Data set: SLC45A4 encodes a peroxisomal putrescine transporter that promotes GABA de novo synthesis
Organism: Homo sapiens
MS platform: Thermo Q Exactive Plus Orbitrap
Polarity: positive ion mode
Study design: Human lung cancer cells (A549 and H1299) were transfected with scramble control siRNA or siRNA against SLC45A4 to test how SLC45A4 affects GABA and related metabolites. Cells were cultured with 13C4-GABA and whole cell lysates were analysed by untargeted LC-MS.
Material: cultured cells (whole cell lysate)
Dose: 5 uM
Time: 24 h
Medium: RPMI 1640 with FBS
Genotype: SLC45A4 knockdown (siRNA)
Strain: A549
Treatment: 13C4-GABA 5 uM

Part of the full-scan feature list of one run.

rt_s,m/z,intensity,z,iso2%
5,87.092,1.5e6,-,-
71,721.505,4.5e5,1,14
71,449.336,3.4e5,1,-
72,680.479,1.2e6,1,11
72,663.452,4.3e5,1,13
72,708.510,4.2e5,1,13
72,391.283,6.5e6,1,-
72,413.265,1.4e6,1,4
72,436.341,8.7e5,1,-
73,228.195,1.2e6,-,-
74,226.180,1.4e6,1,-
74,444.379,8.0e5,1,-
74,431.384,7.3e5,1,5
74,244.190,5.9e5,1,-
74,408.308,8.7e5,1,-
75,376.258,1.1e6,-,-
75,398.241,1.0e6,-,-
76,393.285,8.1e6,1,-
76,421.316,1.8e6,1,4
78,332.330,6.1e5,1,-
78,830.565,3.7e5,1,-
78,434.312,6.7e5,1,-
78,809.586,2.0e6,-,-
78,834.598,9.4e5,1,-
78,792.587,7.5e5,1,-
78,832.582,7.4e5,1,-
78,804.550,6.0e5,1,-
79,836.614,8.1e5,1,-
79,794.603,8.3e5,1,-
79,808.582,3.9e6,-,-
79,810.598,2.8e6,1,-
79,806.567,1.5e6,1,-
79,750.541,1.3e6,1,-
79,744.588,1.1e6,1,-
79,752.556,9.6e5,1,15
79,766.571,9.5e5,1,-
79,304.299,9.3e5,1,-
79,774.598,7.6e5,1,-
79,748.526,6.7e5,1,-
79,716.557,5.5e5,1,-
79,742.535,4.4e5,-,-
79,814.630,3.3e5,1,-
79,792.550,3.1e5,1,-
79,772.619,3.1e5,1,25
80,760.583,2.7e7,1,13
80,758.568,1.1e7,1,-
80,786.599,8.7e6,1,-
80,782.567,7.1e6,1,-
80,784.582,3.6e6,1,-
80,724.526,3.3e6,1,15
80,730.537,3.1e6,1,-
80,768.551,2.8e6,1,22
80,756.552,2.0e6,1,-
80,754.535,2.0e6,1,-
80,780.551,1.8e6,1,-
80,746.603,1.4e6,1,11
80,718.573,1.4e6,1,-
80,766.536,1.3e6,1,-
80,768.587,1.3e6,1,-
80,772.583,1.2e6,1,-
80,740.520,7.1e5,1,-
80,794.565,4.4e5,1,-
80,796.617,2.9e5,1,-
80,732.552,1.8e7,1,-
80,734.567,6.7e6,1,10
80,706.537,6.1e6,1,11
80,746.567,2.6e6,1,18
80,704.521,2.4e6,1,-
80,744.552,1.8e6,1,-
80,718.536,1.3e6,1,-
80,720.551,8.5e5,1,12
80,678.506,7.7e5,1,10
80,728.519,7.3e5,1,-
80,720.587,6.4e5,1,-
80,742.572,4.0e5,-,-
80,692.557,3.9e5,1,-
80,796.580,3.4e5,1,-
80,702.541,3.3e5,1,-
80,690.542,3.2e5,1,-
80,716.521,5.6e5,1,-
80,692.521,3.4e5,1,-
81,818.636,2.9e5,1,-
82,701.558,2.9e5,1,-
82,703.574,3.3e6,1,18
83,327.349,3.0e6,2,-
83,725.555,4.5e5,1,19
83,199.039,6.9e5,-,-
85,240.180,2.9e5,-,-
85,168.154,8.5e5,2,-
85,215.125,5.5e5,-,-
85,167.169,5.1e5,-,-
86,195.624,3.3e5,2,-
86,141.005,5.2e5,1,-
86,158.012,1.3e6,-,-
86,206.077,3.0e5,-,-
87,100.112,1.4e6,-,-
87,114.128,8.4e5,1,-
87,122.081,4.6e5,-,-
87,222.005,8.5e6,1,1
87,98.976,9.4e5,-,-
88,344.984,1.7e6,1,-
88,297.990,1.4e6,1,-
88,420.970,1.1e6,1,-
88,339.017,6.8e5,1,-
88,379.993,5.7e5,-,-
88,426.987,5.3e5,1,-
88,187.191,4.9e5,1,-
88,231.254,3.0e5,1,-
88,166.667,3.5e6,1,-
88,338.967,1.4e6,1,-
88,203.223,2.7e6,1,-
88,129.139,4.5e5,-,-
88,502.973,3.7e5,1,-
89,146.165,7.6e6,1,-
89,262.981,6.2e6,1,1
89,180.978,5.2e6,-,-
89,247.003,1.0e6,1,14
89,174.149,8.8e5,-,-
89,218.033,7.2e5,-,-
89,217.104,5.9e5,1,-
89,302.973,4.1e5,-,-
89,329.006,3.4e5,-,-
89,322.989,3.1e5,-,-
89,167.169,7.0e5,2,-
89,159.185,3.5e5,-,-
89,115.117,2.9e5,-,-
90,198.989,6.2e5,-,-
90,158.996,5.6e5,-,-
90,200.023,9.2e6,1,-
90,165.051,5.3e6,1,-
90,173.078,8.3e5,1,-
91,241.049,4.6e6,1,-
91,206.027,8.7e5,-,-
91,146.117,2.9e5,-,-
91,184.045,1.0e6,-,-
91,124.024,4.1e5,-,-
92,260.044,5.4e5,-,-
92,175.001,4.1e5,-,-
92,188.175,3.7e5,-,-
93,225.071,7.2e5,-,-
93,167.048,7.5e5,-,-
97,144.982,1.1e6,-,-
98,146.980,5.3e5,-,-
103,111.092,3.4e5,-,-
109,554.904,4.6e5,1,-
122,215.125,3.4e5,-,-
123,360.180,7.1e5,-,-
123,107.967,5.2e5,-,-
123,388.211,4.8e5,1,-
123,322.185,4.1e5,-,-
123,163.075,6.8e5,1,-
123,239.127,6.7e5,1,-
123,238.201,5.6e5,1,-
123,184.003,3.9e5,-,-
123,228.195,3.7e5,1,-
123,114.091,3.7e6,1,-
123,193.143,8.1e5,1,-
123,251.185,7.1e5,-,-
123,206.992,6.8e5,1,68
123,210.170,3.4e5,-,-
123,284.185,3.0e5,1,-
124,406.279,2.0e6,1,4
124,431.383,3.0e5,1,-
124,378.248,2.4e6,1,3
124,361.221,1.5e6,1,-
124,343.153,4.0e5,1,-
124,288.289,3.4e5,1,-
124,204.995,1.2e6,-,-
125,277.128,5.4e5,-,-
125,294.154,3.9e5,1,-
125,332.330,4.1e5,1,-
126,530.287,4.3e5,1,-
126,138.091,3.7e5,-,-
126,713.712,1.0e6,1,14
126,130.159,7.5e5,1,-
126,766.536,6.6e5,-,-
126,200.201,6.2e5,1,-
126,678.506,6.2e5,1,-
126,496.339,5.9e5,1,-
126,219.174,4.2e5,-,-
126,716.557,4.0e5,1,-
126,814.629,3.3e5,1,21
126,748.527,3.0e5,-,-
126,152.107,2.9e5,-,-
126,760.583,2.2e7,1,14
126,732.552,1.2e7,1,-
126,703.574,1.2e7,1,15
126,758.568,7.3e6,1,-
126,734.567,6.4e6,1,11
126,786.599,6.3e6,1,-
126,706.537,4.8e6,1,11
126,782.567,3.2e6,1,-
126,788.613,2.9e6,1,11
126,784.583,2.2e6,1,-
126,746.567,2.0e6,1,23
126,730.537,1.9e6,1,-
126,808.583,1.9e6,1,-
126,724.526,1.6e6,1,15
126,746.604,1.6e6,1,11
126,768.551,1.6e6,1,22
126,704.523,1.5e6,1,-
126,744.552,1.2e6,1,-
126,718.573,1.1e6,1,-
126,756.552,1.1e6,1,-
126,625.659,1.0e6,1,-
126,701.558,9.9e5,1,-
126,744.588,9.8e5,1,-
126,718.536,9.6e5,1,-
126,768.588,8.3e5,1,-
126,772.583,8.1e5,1,-
126,675.542,8.1e5,1,17
126,720.588,7.3e5,1,14
126,720.551,7.2e5,1,12
126,750.541,7.1e5,1,-
126,342.354,6.5e5,2,-
126,806.567,6.4e5,1,-
126,304.299,6.3e5,1,-
126,344.329,6.0e5,2,-
126,752.556,5.9e5,1,21
126,716.686,5.5e5,1,15
126,754.535,5.5e5,1,-
126,766.572,5.4e5,1,-
126,794.603,5.0e5,1,-
126,320.341,4.7e5,2,-
126,834.599,4.7e5,1,-
126,689.558,4.6e5,1,-
126,740.521,3.9e5,1,-
126,716.521,3.9e5,1,-
126,770.602,3.6e5,1,-
126,792.588,3.4e5,1,-
126,772.619,3.3e5,1,-
126,742.572,3.1e5,1,-
126,298.096,3.0e5,-,-
126,327.349,2.4e7,2,-
126,810.598,1.6e6,1,-
126,313.333,1.2e6,2,-
126,904.589,1.1e6,1,21
126,813.682,9.5e5,1,15
126,774.599,7.1e5,1,11
126,123.055,6.8e5,1,-
126,780.552,6.4e5,1,-
126,836.614,4.7e5,1,-
126,731.605,3.2e5,-,-
126,762.530,3.2e5,-,-
126,728.520,2.9e5,1,-
127,195.122,1.0e6,-,-
127,811.665,3.9e5,1,-
127,767.539,3.4e5,-,-
127,692.557,3.2e5,1,-
127,790.559,3.1e5,1,50
127,812.543,3.1e5,1,-
128,199.039,3.7e5,-,-
130,79.022,2.7e7,1,5
130,166.667,4.2e5,-,-
134,180.978,9.1e5,-,-
135,146.165,9.0e5,1,-
136,222.005,1.7e6,-,-
137,262.981,6.2e5,-,-
138,188.128,3.0e5,1,-
142,200.023,1.9e6,-,-
144,241.049,1.1e6,-,-
148,170.081,3.6e5,1,-
153,338.967,2.9e5,-,-
158,297.990,4.4e5,-,-
162,136.062,1.7e6,1,-
173,184.003,3.4e5,-,-
184,158.012,8.1e5,-,-
184,167.048,4.7e5,-,-
189,156.984,7.8e5,-,-
189,198.010,6.0e5,-,-
193,246.169,4.9e5,1,4
196,709.071,4.7e5,1,-
197,713.065,1.1e6,1,78
197,711.068,8.8e5,1,-
197,717.059,4.6e5,-,-
199,150.112,7.0e6,1,1
221,205.097,3.0e5,-,-
224,273.076,4.4e6,1,1
225,141.034,5.2e6,-,-
226,318.133,6.8e5,-,-
226,295.057,6.6e5,1,-
226,331.128,3.3e5,1,-
234,166.086,1.4e6,-,-
237,232.154,5.8e5,-,-
239,200.996,5.6e5,-,-
239,98.976,3.1e5,-,-
240,140.002,4.1e6,-,-
240,199.001,1.5e6,-,-
241,204.995,4.4e5,-,-
241,184.003,2.9e5,-,-
242,167.048,5.2e5,-,-
242,199.999,4.4e5,-,-
243,165.051,3.6e6,1,1
243,200.023,1.7e6,1,-
243,241.049,9.4e5,1,-
243,297.990,3.7e5,-,-
243,185.021,2.9e5,-,-
245,118.123,4.3e5,1,-
255,166.667,5.4e5,-,-
257,132.102,2.5e6,1,-
257,86.097,3.9e5,-,-
269,144.982,3.0e5,-,-
271,159.659,6.0e5,2,-
282,406.279,1.1e6,-,-
286,132.102,3.3e6,1,-
286,86.097,7.5e5,-,-
291,220.118,5.9e5,1,-
295,184.003,2.9e5,-,-
299,218.138,4.8e5,1,-
301,150.058,6.0e5,-,-
302,158.108,3.4e6,-,-
304,141.082,3.1e5,1,-
307,113.164,7.4e6,1,-
309,104.107,2.7e6,1,-
313,224.112,7.4e5,-,-
313,246.094,2.9e5,-,-
316,118.086,1.8e6,1,-
319,130.159,3.9e5,1,-
324,151.096,6.0e5,-,-
325,113.164,1.5e7,1,-
325,112.157,4.9e5,-,-
326,104.107,5.4e6,1,-
326,118.123,4.4e5,-,-
326,182.081,8.8e5,-,-
328,168.123,3.1e5,-,-
335,222.055,9.6e5,-,-
335,218.033,2.9e5,-,-
336,199.999,6.8e5,-,-
336,206.077,3.5e5,1,18
336,241.049,1.9e6,-,-
336,222.005,1.1e6,1,-
337,181.028,1.6e7,1,-
337,165.051,6.5e6,-,-
337,200.023,3.8e6,-,-
337,199.001,1.8e6,1,39
337,98.976,4.6e5,-,-
337,185.021,3.7e5,1,-
338,137.071,7.3e6,1,-
338,140.002,6.1e6,1,1
338,158.012,8.8e5,-,-
338,297.990,5.9e5,1,-
338,124.024,4.7e5,-,-
340,118.086,1.4e6,1,-
344,100.076,5.5e5,1,-
345,148.004,4.7e5,-,-
345,330.009,3.6e5,-,-
345,143.048,5.2e5,-,-
345,251.036,4.5e5,-,-
345,230.044,3.1e5,1,15
346,126.022,1.2e7,1,5
346,246.021,8.7e5,-,-
346,204.995,8.6e5,1,-
348,204.123,8.1e5,-,-
348,122.081,6.7e5,-,-
352,134.091,4.1e5,-,-
353,225.072,6.3e5,-,-
354,167.048,9.5e5,-,-
354,184.045,9.1e5,-,-
354,131.118,4.6e5,1,-
354,166.051,7.1e5,-,-
354,134.091,6.6e5,-,-
355,133.085,3.9e5,-,-
356,134.091,7.3e5,-,-
357,136.103,4.8e7,1,-
357,135.097,2.4e6,-,-
357,133.085,3.9e5,-,-
357,139.113,3.4e5,-,-
358,135.106,5.3e5,-,-
358,194.156,4.6e5,1,-
359,164.132,6.5e5,-,-
359,223.191,4.7e5,1,-
360,165.138,1.1e7,1,-
360,116.071,2.2e7,1,-
360,123.115,3.5e5,-,-
361,124.112,3.3e7,1,-
361,123.105,1.9e6,-,-
361,106.087,8.6e5,1,-
361,78.107,1.4e6,1,-
361,158.085,6.5e5,-,-
362,292.102,1.5e6,1,-
362,216.116,1.1e6,-,-
362,261.087,8.2e5,1,6
363,239.105,1.2e6,1,5
363,485.229,4.2e5,-,-
363,276.125,9.4e5,-,-
364,277.061,6.9e5,1,9
364,168.154,7.0e5,2,-
365,174.059,1.2e6,1,8
366,232.090,9.1e5,-,-
368,120.966,5.7e5,-,-
369,278.951,1.2e6,-,-
369,237.978,1.0e6,-,-
369,189.052,1.0e6,-,-
369,196.952,1.0e6,1,-
369,160.901,5.9e5,-,-
370,266.115,9.5e5,-,-
370,159.185,3.5e5,1,-
370,277.083,5.6e5,-,-
370,232.841,4.1e5,-,-
370,136.940,5.7e7,1,15
